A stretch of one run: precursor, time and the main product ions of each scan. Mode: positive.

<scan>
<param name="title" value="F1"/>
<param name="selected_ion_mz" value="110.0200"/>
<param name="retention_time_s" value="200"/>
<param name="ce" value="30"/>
<mass_to_charge>64.629 89.545 80.082 56.808 79.971 51.284</mass_to_charge>
<height>100 92 84 81 80 78</height>
</scan>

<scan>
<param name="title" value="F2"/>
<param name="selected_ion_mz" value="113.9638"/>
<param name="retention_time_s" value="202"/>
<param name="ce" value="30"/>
<mass_to_charge>68.861 97.425 68.857 52.453 77.804 52.553 66.596</mass_to_charge>
<height>100 70 47 33 33 32 32</height>
</scan>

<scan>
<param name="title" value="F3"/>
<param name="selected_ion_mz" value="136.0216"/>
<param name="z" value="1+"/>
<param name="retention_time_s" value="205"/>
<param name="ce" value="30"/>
<mass_to_charge>68.333 136.021 97.423 110.039 99.862 50.212 66.486</mass_to_charge>
<height>100 57 48 27 24 24 22</height>
</scan>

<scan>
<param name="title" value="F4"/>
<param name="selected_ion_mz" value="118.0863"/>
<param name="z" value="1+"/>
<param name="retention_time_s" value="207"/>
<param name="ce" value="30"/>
<mass_to_charge>75.024</mass_to_charge>
<height>100</height>
</scan>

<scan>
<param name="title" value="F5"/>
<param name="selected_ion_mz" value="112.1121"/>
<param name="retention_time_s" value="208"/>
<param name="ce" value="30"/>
<mass_to_charge>97.423 68.916 68.913 63.682 71.350</mass_to_charge>
<height>100 94 74 44 42</height>
</scan>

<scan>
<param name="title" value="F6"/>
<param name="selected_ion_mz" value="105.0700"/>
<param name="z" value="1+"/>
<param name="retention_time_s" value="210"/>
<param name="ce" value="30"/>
<mass_to_charge>68.656 97.426 66.721 97.421 65.435 58.507 88.643 87.019</mass_to_charge>
<height>100 50 29 28 25 23 23 20</height>
</scan>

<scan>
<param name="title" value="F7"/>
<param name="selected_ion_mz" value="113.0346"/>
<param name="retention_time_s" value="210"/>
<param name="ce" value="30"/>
<mass_to_charge>69.268 69.271 97.425 70.615 104.243 105.022 69.716</mass_to_charge>
<height>100 89 75 64 62 59 55</height>
</scan>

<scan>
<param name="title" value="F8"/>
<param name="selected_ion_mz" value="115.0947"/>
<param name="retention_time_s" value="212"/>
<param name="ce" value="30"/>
<mass_to_charge>100.979 61.080 78.186 67.613 112.442 91.997</mass_to_charge>
<height>100 97 95 92 91 87</height>
</scan>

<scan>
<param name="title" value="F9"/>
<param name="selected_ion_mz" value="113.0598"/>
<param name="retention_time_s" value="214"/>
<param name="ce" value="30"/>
<mass_to_charge>70.452 57.612 84.324</mass_to_charge>
<height>100 70 67</height>
</scan>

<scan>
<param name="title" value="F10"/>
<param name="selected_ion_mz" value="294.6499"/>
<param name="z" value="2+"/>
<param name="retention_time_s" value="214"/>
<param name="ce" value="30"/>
<mass_to_charge>86.097 286.136 458.181 70.066 112.087 84.045 272.139 286.640 120.081 430.186 475.207 72.081 240.623 459.181 69.070 379.049 70.617 61.884</mass_to_charge>
<height>100 21 21 13 13 7 6 6 6 6 5 5 5 5 4 4 4 4</height>
</scan>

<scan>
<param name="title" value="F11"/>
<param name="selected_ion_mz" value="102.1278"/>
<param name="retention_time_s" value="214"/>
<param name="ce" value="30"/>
<mass_to_charge>66.863</mass_to_charge>
<height>100</height>
</scan>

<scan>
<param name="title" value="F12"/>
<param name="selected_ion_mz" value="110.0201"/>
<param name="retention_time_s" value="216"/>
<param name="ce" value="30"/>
<mass_to_charge>61.493 99.163 50.184 70.617</mass_to_charge>
<height>100 86 79 78</height>
</scan>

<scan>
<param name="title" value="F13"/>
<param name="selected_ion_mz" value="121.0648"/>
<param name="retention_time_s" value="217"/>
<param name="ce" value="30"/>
<mass_to_charge>74.996 97.424 67.175 68.925 97.273 55.423</mass_to_charge>
<height>100 87 86 77 72 72</height>
</scan>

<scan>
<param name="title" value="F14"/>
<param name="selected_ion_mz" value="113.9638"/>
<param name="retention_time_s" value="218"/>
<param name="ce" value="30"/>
<mass_to_charge>69.472 63.272 59.041 98.382</mass_to_charge>
<height>100 78 78 75</height>
</scan>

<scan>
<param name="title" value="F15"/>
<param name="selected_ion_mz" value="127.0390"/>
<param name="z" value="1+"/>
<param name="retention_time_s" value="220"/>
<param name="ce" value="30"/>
<mass_to_charge>70.416 76.667 93.416 82.222 115.556</mass_to_charge>
<height>100 82 81 76 76</height>
</scan>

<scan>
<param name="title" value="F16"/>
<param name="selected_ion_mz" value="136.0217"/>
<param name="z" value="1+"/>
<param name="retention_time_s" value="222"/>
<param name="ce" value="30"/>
<mass_to_charge>68.688 136.021 97.422 110.909 70.054 74.498 62.845 59.860</mass_to_charge>
<height>100 89 57 31 31 28 27 26</height>
</scan>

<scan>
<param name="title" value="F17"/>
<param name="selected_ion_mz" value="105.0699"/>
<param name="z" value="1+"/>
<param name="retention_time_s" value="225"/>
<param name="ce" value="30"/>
<mass_to_charge>70.564 78.234 99.231 62.600 59.902</mass_to_charge>
<height>100 98 93 84 82</height>
</scan>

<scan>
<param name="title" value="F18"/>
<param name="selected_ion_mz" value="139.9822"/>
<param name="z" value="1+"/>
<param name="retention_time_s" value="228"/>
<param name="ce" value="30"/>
<mass_to_charge>116.966 139.982 69.323 68.785 124.340 106.815 52.140</mass_to_charge>
<height>100 49 17 17 17 16 15</height>
</scan>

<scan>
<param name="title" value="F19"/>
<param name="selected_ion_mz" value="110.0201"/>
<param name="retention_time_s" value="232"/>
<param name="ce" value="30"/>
<mass_to_charge>53.517 51.428 90.061</mass_to_charge>
<height>100 99 97</height>
</scan>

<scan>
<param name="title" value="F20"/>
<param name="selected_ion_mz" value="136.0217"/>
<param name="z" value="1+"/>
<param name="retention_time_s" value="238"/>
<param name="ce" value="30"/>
<mass_to_charge>136.021 52.496 73.748 70.619 54.265 74.734 62.276 64.881</mass_to_charge>
<height>100 42 39 39 38 35 35 35</height>
</scan>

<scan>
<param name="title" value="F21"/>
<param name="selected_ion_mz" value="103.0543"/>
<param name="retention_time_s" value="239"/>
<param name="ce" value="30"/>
<mass_to_charge>71.020 68.112 59.567 73.920 67.715</mass_to_charge>
<height>100 96 94 92 88</height>
</scan>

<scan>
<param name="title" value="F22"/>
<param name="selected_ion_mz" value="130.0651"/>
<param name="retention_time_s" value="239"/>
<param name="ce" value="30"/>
<mass_to_charge>68.350 97.425 59.880 55.755 120.351 62.352 112.832</mass_to_charge>
<height>100 51 32 30 29 26 24</height>
</scan>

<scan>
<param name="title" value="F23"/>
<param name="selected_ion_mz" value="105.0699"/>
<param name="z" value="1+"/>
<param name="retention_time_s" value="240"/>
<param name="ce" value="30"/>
<mass_to_charge>56.059 64.249 97.427</mass_to_charge>
<height>100 90 89</height>
</scan>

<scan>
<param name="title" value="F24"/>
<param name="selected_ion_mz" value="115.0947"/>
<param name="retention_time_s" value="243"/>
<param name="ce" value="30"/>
<mass_to_charge>68.611 97.422 97.428 88.128 58.187 70.770</mass_to_charge>
<height>100 64 46 39 36 31</height>
</scan>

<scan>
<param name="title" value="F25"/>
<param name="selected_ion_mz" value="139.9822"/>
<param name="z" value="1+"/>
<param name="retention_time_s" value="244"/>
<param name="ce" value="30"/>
<mass_to_charge>116.966 139.982 104.892 72.986</mass_to_charge>
<height>100 79 25 25</height>
</scan>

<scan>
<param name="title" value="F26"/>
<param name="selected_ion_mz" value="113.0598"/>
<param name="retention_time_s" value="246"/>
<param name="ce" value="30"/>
<mass_to_charge>68.324 97.426 86.433 86.428 64.813 97.039</mass_to_charge>
<height>100 93 44 34 32 31</height>
</scan>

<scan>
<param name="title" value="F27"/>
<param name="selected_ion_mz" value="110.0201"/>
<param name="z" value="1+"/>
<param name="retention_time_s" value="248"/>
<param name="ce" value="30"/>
<mass_to_charge>108.077 89.807 62.066</mass_to_charge>
<height>100 95 92</height>
</scan>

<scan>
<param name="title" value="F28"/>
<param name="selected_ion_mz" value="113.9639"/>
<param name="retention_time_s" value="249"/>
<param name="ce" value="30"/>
<mass_to_charge>97.423 69.456 81.052 61.202 73.871 53.175</mass_to_charge>
<height>100 94 79 77 74 68</height>
</scan>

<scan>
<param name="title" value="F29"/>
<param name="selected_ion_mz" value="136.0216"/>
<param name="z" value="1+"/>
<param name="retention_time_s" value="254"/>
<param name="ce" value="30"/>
<mass_to_charge>136.021 68.992 97.426 92.744</mass_to_charge>
<height>100 93 66 45</height>
</scan>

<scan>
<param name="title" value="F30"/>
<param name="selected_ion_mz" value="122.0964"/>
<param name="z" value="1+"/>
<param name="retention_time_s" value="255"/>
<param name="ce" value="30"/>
<mass_to_charge>110.535 72.170 107.172 108.772 70.435</mass_to_charge>
<height>100 97 89 84 76</height>
</scan>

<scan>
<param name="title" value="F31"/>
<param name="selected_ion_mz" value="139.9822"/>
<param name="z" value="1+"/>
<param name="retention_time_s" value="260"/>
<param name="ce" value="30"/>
<mass_to_charge>67.976 97.423 116.966 139.982 58.408 69.402 103.430</mass_to_charge>
<height>100 85 70 54 21 20 19</height>
</scan>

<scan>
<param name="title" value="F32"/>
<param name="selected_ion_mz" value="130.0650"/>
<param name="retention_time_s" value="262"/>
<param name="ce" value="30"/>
<mass_to_charge>107.627 60.105 101.131 83.743 86.876</mass_to_charge>
<height>100 93 85 79 75</height>
</scan>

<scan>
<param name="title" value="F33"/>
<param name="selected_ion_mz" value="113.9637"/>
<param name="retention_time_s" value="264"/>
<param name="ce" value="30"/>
<mass_to_charge>68.748 97.425 73.810 97.420 103.472</mass_to_charge>
<height>100 48 28 28 26</height>
</scan>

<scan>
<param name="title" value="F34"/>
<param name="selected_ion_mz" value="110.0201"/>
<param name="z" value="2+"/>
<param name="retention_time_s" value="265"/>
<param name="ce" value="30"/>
<mass_to_charge>114.582 196.317 209.231 200.608 85.685 145.663 82.006 54.940 75.296</mass_to_charge>
<height>100 94 92 90 87 85 83 78 74</height>
</scan>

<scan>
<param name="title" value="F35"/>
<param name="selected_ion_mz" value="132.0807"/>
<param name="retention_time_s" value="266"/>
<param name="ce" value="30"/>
<mass_to_charge>68.350 97.426 86.097 71.226 97.421 121.467 88.199</mass_to_charge>
<height>100 38 29 21 19 19 19</height>
</scan>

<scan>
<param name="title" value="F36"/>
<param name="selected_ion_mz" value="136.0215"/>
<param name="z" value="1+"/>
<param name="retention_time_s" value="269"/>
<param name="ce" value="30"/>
<mass_to_charge>136.021 69.317 97.425 69.321 77.835 75.364 96.737 55.114 54.809 80.915</mass_to_charge>
<height>100 98 70 52 52 41 41 41 40 38</height>
</scan>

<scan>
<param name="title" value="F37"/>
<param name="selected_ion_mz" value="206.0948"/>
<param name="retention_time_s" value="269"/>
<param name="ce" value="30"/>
<mass_to_charge>189.074 147.063 146.060 145.084 160.095 178.050 119.068 171.063 133.084 188.070</mass_to_charge>
<height>100 55 15 11 7 6 6 4 4 4</height>
</scan>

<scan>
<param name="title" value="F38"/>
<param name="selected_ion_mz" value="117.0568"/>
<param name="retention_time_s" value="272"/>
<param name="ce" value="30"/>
<mass_to_charge>68.862 97.425 94.455 62.495 61.474 104.623 55.886 103.489 97.918 56.902</mass_to_charge>
<height>100 88 48 45 42 42 39 36 36 35</height>
</scan>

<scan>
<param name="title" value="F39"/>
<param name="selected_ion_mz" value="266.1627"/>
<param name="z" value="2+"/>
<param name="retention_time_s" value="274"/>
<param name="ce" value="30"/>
<mass_to_charge>123.044 222.113 129.139 112.112 257.649 293.186 72.081 165.055 74.060 167.112 175.626 124.048 367.271 250.144 137.060 166.087 350.246 68.647</mass_to_charge>
<height>100 60 33 23 23 16 15 12 10 9 9 7 7 7 7 6 6 6</height>
</scan>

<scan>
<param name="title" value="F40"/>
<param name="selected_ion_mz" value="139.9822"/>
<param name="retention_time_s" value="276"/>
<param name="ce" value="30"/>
<mass_to_charge>116.966 139.982 70.007 72.081 123.100 122.023 91.093 54.083 94.929</mass_to_charge>
<height>100 60 37 35 33 25 19 19 18</height>
</scan>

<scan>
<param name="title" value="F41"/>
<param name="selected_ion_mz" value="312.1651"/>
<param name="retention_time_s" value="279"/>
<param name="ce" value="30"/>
<mass_to_charge>312.162 116.071 141.102 110.072 70.066 103.039 86.097 120.081 84.045 84.081 130.050 116.865</mass_to_charge>
<height>100 60 58 57 56 55 54 45 45 39 39 34</height>
</scan>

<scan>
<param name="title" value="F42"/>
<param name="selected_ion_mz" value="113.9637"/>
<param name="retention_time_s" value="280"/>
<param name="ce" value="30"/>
<mass_to_charge>68.753 97.423 68.757 109.573 60.867 71.115 89.726 53.632</mass_to_charge>
<height>100 86 61 49 42 37 35 35</height>
</scan>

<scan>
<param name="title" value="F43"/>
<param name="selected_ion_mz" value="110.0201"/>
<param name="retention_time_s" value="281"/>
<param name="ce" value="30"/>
<mass_to_charge>70.072 51.249 65.505 59.138</mass_to_charge>
<height>100 67 61 56</height>
</scan>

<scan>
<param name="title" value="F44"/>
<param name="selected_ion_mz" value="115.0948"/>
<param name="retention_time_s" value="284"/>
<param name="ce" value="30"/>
<mass_to_charge>103.481 107.650 51.888</mass_to_charge>
<height>100 97 93</height>
</scan>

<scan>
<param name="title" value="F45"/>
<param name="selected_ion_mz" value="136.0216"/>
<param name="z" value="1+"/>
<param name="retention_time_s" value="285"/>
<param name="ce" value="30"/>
<mass_to_charge>136.022 70.617 57.831 63.904</mass_to_charge>
<height>100 31 30 29</height>
</scan>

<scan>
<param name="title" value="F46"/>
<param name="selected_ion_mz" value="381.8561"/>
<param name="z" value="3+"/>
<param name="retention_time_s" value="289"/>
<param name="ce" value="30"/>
<mass_to_charge>110.071 156.077 528.765 117.066 376.182 145.061 381.856 500.253 443.233 87.055 500.755 529.267 120.081 520.254 255.145 375.853 127.050 97.425</mass_to_charge>
<height>100 92 34 33 32 31 24 23 22 19 15 14 13 13 10 10 10 9</height>
</scan>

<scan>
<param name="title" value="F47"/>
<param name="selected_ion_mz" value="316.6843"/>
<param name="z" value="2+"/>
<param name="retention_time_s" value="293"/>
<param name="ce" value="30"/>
<mass_to_charge>274.663 116.071 70.066 87.044 275.165 289.667 72.081 298.674 86.096 239.150 85.029 175.096 307.679 69.251 215.139 229.154 180.102 263.149</mass_to_charge>
<height>100 50 48 35 34 30 25 23 23 21 11 10 9 9 8 8 8 8</height>
</scan>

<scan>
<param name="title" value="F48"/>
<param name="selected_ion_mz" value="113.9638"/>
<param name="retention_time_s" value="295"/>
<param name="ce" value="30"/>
<mass_to_charge>101.108 70.632 100.014 68.393</mass_to_charge>
<height>100 98 95 95</height>
</scan>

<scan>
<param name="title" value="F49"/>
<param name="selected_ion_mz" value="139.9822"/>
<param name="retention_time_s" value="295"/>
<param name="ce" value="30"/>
<mass_to_charge>116.966 139.982 70.005 73.734 53.238 60.123 60.274 99.620 57.208 74.781</mass_to_charge>
<height>100 64 38 22 21 20 20 19 18 18</height>
</scan>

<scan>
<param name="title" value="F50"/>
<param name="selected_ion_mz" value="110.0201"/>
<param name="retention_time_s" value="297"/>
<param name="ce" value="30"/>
<mass_to_charge>69.135 97.423 69.132 72.266 56.890 64.630 56.211</mass_to_charge>
<height>100 63 60 52 48 48 39</height>
</scan>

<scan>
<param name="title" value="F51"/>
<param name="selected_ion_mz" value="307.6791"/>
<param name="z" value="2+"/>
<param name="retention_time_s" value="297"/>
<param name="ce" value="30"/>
<mass_to_charge>274.663 70.066 116.071 72.081 146.060 289.668 275.165 239.150 69.034 470.309 112.087 180.101 127.039 153.600 371.241 174.055 290.170 85.029</mass_to_charge>
<height>100 79 50 43 39 30 27 25 18 17 16 16 13 12 11 9 9 8</height>
</scan>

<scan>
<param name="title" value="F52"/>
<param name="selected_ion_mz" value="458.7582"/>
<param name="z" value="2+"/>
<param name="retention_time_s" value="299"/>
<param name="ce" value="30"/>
<mass_to_charge>86.097 449.753 70.066 450.253 458.759 248.161 84.081 84.044 168.077 129.102 531.311 130.086 147.113 72.081 169.134 772.225 618.344 444.281</mass_to_charge>
<height>100 89 74 62 38 26 25 21 20 17 16 16 14 13 13 12 12 12</height>
</scan>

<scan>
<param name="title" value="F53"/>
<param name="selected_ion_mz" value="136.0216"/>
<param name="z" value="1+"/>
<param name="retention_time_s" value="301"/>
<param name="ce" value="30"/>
<mass_to_charge>136.021 91.957 129.602 51.716</mass_to_charge>
<height>100 28 27 24</height>
</scan>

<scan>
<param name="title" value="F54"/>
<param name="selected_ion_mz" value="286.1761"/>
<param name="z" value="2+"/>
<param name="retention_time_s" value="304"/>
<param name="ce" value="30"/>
<mass_to_charge>86.096 70.066 187.107 229.155 127.087 72.081 116.071 132.101 155.081 155.045 84.081 129.102 88.039 357.250 166.050 142.086 286.176 226.156</mass_to_charge>
<height>100 58 33 30 27 24 23 19 17 16 15 14 14 14 10 7 7 7</height>
</scan>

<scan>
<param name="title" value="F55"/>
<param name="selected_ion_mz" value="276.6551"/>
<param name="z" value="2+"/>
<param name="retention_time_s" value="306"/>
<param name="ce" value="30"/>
<mass_to_charge>86.097 129.102 136.076 84.081 240.134 84.045 186.091 403.197 132.102 68.432 97.425 385.185 70.066 235.169 188.104 375.208 195.092 259.110</mass_to_charge>
<height>100 39 36 21 16 16 15 14 14 11 10 9 6 6 5 5 5 5</height>
</scan>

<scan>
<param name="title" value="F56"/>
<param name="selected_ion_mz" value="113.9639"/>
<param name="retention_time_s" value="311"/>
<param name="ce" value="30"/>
<mass_to_charge>112.318 93.853</mass_to_charge>
<height>100 92</height>
</scan>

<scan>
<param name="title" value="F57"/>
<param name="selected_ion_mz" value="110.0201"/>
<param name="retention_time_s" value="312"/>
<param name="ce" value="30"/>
<mass_to_charge>68.206 97.426 97.787 50.319 84.431</mass_to_charge>
<height>100 50 27 20 19</height>
</scan>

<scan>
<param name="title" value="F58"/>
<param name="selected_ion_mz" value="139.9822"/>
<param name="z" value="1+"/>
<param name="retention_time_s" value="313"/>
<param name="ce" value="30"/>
<mass_to_charge>116.966 139.982 80.945 125.908</mass_to_charge>
<height>100 71 36 25</height>
</scan>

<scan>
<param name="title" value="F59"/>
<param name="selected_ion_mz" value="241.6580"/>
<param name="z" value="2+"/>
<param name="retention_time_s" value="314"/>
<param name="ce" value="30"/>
<mass_to_charge>116.070 70.066 72.081 239.150 268.176 162.055 68.431 84.081 156.113 383.241 69.070 97.423 240.152 106.597 129.102 127.087 131.118 140.072</mass_to_charge>
<height>100 96 92 71 44 26 21 21 18 13 13 11 11 10 9 8 7 7</height>
</scan>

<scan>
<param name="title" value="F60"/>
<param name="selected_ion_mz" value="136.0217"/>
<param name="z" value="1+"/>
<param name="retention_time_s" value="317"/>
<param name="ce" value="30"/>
<mass_to_charge>136.022 97.422 106.425 106.289 94.347 114.873 58.905 50.749</mass_to_charge>
<height>100 31 30 27 26 26 26 26</height>
</scan>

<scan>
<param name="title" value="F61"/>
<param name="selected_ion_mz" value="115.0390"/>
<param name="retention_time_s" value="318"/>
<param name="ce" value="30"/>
<mass_to_charge>79.741 106.198 89.355 103.238 101.391 77.163</mass_to_charge>
<height>100 97 96 89 88 85</height>
</scan>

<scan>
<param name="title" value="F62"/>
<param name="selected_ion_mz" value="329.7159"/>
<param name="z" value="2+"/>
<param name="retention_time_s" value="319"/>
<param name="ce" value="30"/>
<mass_to_charge>86.097 98.984 545.340 116.071 320.711 72.081 175.118 488.316 87.044 174.992 70.066 120.081 187.144 527.331 199.071 288.203 143.118 171.113</mass_to_charge>
<height>100 59 18 15 14 13 10 8 7 7 7 7 7 6 6 6 5 5</height>
</scan>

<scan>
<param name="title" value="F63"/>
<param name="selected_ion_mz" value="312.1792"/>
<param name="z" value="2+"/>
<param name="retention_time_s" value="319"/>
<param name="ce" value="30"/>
<mass_to_charge>120.081 375.235 176.107 476.283 175.119 86.097 221.128 262.152 70.066 187.144 116.071 249.123 158.093 121.084 245.124 267.144 303.174 376.239</mass_to_charge>
<height>100 22 18 14 13 12 9 9 8 7 6 5 5 5 5 4 4 4</height>
</scan>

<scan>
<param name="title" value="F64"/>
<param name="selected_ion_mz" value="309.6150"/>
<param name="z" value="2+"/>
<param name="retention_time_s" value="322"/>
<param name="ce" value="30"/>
<mass_to_charge>120.081 100.076 177.055 88.039 134.045 86.097 265.091 249.069 116.034 59.050 187.144 145.028 121.084 286.612 217.097 309.617 70.066 265.592</mass_to_charge>
<height>100 71 40 33 27 10 10 8 8 7 6 6 6 5 5 5 5 4</height>
</scan>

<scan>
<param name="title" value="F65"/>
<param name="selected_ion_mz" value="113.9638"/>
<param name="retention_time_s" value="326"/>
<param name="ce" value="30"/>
<mass_to_charge>68.483 97.426 52.154 78.045 108.455 70.930 63.585 92.603 63.174 82.566 56.487</mass_to_charge>
<height>100 60 32 32 30 28 26 24 24 23 22</height>
</scan>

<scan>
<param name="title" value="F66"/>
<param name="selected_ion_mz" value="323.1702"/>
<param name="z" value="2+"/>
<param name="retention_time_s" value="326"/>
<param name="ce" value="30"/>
<mass_to_charge>103.039 164.107 89.060 87.044 210.112 277.191 147.065 133.086 81.034 135.080 108.044 191.091 131.070 96.044 117.070 59.050 122.060 86.096</mass_to_charge>
<height>100 98 35 29 23 23 19 18 17 16 13 10 7 7 6 6 5 5</height>
</scan>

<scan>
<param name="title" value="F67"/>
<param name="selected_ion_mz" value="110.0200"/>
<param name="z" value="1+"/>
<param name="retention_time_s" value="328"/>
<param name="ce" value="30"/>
<mass_to_charge>68.373 97.427 97.422 99.228 105.746 101.865 87.308</mass_to_charge>
<height>100 52 50 26 26 25 23</height>
</scan>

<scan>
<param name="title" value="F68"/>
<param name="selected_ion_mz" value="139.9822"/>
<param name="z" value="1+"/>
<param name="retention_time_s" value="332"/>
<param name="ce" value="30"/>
<mass_to_charge>116.966 139.982 127.053 60.072</mass_to_charge>
<height>100 66 36 26</height>
</scan>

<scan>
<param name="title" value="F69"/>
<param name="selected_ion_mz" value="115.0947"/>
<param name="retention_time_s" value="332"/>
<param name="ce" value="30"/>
<mass_to_charge>97.423 67.564 103.851 64.728 109.799 62.014 61.596</mass_to_charge>
<height>100 99 96 95 87 86 84</height>
</scan>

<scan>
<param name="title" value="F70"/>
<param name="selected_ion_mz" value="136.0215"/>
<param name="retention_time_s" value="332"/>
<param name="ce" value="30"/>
<mass_to_charge>136.022 87.059 104.947 128.154</mass_to_charge>
<height>100 27 24 23</height>
</scan>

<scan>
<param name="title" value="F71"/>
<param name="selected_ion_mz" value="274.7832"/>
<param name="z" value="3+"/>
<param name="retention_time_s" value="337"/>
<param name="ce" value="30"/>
<mass_to_charge>61.011 110.071 188.070 136.076 70.029 193.072 70.066 381.671 146.060 165.055 360.149 318.156 195.088 132.081 122.071 772.247 112.087 376.165</mass_to_charge>
<height>100 39 23 20 15 14 14 12 12 11 10 9 9 8 7 7 7 6</height>
</scan>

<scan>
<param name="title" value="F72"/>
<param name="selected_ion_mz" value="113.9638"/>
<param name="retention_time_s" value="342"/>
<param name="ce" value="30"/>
<mass_to_charge>82.001 61.337 73.647 98.840 56.008 64.288</mass_to_charge>
<height>100 97 96 88 87 87</height>
</scan>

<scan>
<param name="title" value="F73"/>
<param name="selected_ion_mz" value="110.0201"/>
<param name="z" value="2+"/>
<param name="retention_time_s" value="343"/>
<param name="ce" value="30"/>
<mass_to_charge>97.422 88.915 55.303 70.242</mass_to_charge>
<height>100 21 21 20</height>
</scan>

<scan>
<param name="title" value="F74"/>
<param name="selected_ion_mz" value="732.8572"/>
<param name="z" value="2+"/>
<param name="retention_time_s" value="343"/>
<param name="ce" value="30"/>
<mass_to_charge>732.858 159.092 159.112 991.474 775.407 639.802 187.108 175.119 640.308 347.203 723.852 246.156 456.223 129.066 688.376 260.141 1177.550 904.450</mass_to_charge>
<height>100 54 48 47 34 25 23 22 22 20 19 16 16 15 15 14 14 13</height>
</scan>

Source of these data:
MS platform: Thermo Scientific Q Exactive Plus
